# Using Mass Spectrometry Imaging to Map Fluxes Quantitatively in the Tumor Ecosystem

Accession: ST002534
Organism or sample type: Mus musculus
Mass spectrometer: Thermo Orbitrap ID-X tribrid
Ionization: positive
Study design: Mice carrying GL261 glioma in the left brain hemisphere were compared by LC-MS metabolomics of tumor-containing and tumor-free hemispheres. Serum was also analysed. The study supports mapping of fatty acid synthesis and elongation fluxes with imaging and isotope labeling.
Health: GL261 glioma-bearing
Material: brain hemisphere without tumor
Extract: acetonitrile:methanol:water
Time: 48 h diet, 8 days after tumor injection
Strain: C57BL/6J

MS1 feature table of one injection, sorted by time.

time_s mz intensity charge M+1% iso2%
632 93.045 4.6e3 - - -
632 149.060 2.4e3 - - -
632 273.917 2.0e3 - - -
632 111.080 1.9e3 - - -
634 144.102 8.6e3 - - -
634 139.123 7.5e3 - - -
634 103.075 5.9e3 - - -
634 213.073 5.1e3 - - -
634 332.926 2.2e3 - - -
634 108.068 2.1e3 - - -
636 104.037 1.2e4 - - -
636 100.112 1.1e4 - - -
636 132.102 4.7e3 - - -
636 120.081 2.1e3 - - -
638 81.045 5.1e4 - - -
638 137.071 3.1e4 1 10 -
638 103.956 7.1e3 - - -
638 236.934 6.7e3 - - -
638 95.060 5.9e3 - - -
638 162.009 4.4e3 - - -
638 147.984 3.5e3 - - -
638 151.096 3.3e3 - - -
638 149.023 2.9e3 - - -
638 277.986 2.5e3 - - -
638 239.149 2.2e3 - - -
638 132.077 2.2e3 - - -
638 240.968 2.0e3 - - -
640 212.092 3.2e4 - - -
640 177.975 1.1e4 - - -
640 112.051 1.0e4 - - -
640 139.123 7.7e3 - - -
640 131.118 6.9e3 - - -
640 123.040 5.9e3 - - -
640 354.908 5.5e3 - - -
640 202.924 3.5e3 - - -
640 244.190 2.7e3 - - -
640 193.133 2.2e3 - - -
640 160.097 2.0e3 - - -
642 141.051 7.1e3 - - -
642 110.071 5.3e3 - - -
642 113.034 2.5e3 - - -
642 376.902 1.8e3 - - -
642 236.149 1.8e3 - - -
644 72.081 5.6e3 - - -
644 99.055 4.2e3 - - -
644 91.054 4.0e3 - - -
644 105.070 2.7e3 - - -
644 167.154 2.5e3 - - -
644 375.921 2.0e3 - - -
646 89.060 5.9e3 - - -
646 93.045 5.3e3 - - -
646 105.954 3.9e3 - - -
646 98.060 3.0e3 - - -
646 214.144 1.8e3 - - -
648 80.049 1.6e4 - - -
648 178.975 1.2e4 - - -
648 145.134 1.2e4 - - -
650 212.092 3.3e4 - - -
650 154.086 3.8e3 - - -
650 90.055 2.6e3 - - -
650 588.837 2.5e3 - - -
650 136.076 2.0e3 - - -
652 190.107 9.9e3 - - -
652 113.107 6.4e3 - - -
652 794.755 3.8e3 - - -
652 159.113 3.6e3 - - -
652 198.149 2.8e3 - - -
652 129.066 2.4e3 - - -
654 122.095 2.2e4 - - -
654 236.934 8.6e3 - - -
654 123.080 5.7e3 - - -
654 118.065 5.0e3 - - -
654 125.071 4.2e3 - - -
654 99.055 4.1e3 - - -
654 394.883 3.3e3 - - -
654 115.123 2.7e3 - - -
654 239.135 2.7e3 - - -
654 276.926 2.6e3 - - -
654 113.034 2.4e3 - - -
654 618.790 2.4e3 - - -
654 374.895 2.0e3 - - -
654 552.885 1.8e3 - - -
654 277.926 1.7e3 - - -
656 374.917 6.8e4 - - -
656 81.045 5.2e4 - - -
656 136.062 2.6e4 - - -
656 130.159 1.5e4 - - -
656 80.049 1.4e4 - - -
656 121.086 1.4e4 - - -
656 112.051 1.2e4 - - -
656 137.060 9.9e3 - - -
656 103.955 8.8e3 - - -
656 139.123 8.5e3 - - -
656 83.060 8.2e3 - - -
656 314.915 7.2e3 - - -
656 103.075 6.6e3 - - -
656 214.927 6.5e3 - - -
656 91.054 5.6e3 - - -
656 132.102 5.6e3 - - -
656 206.154 4.8e3 - - -
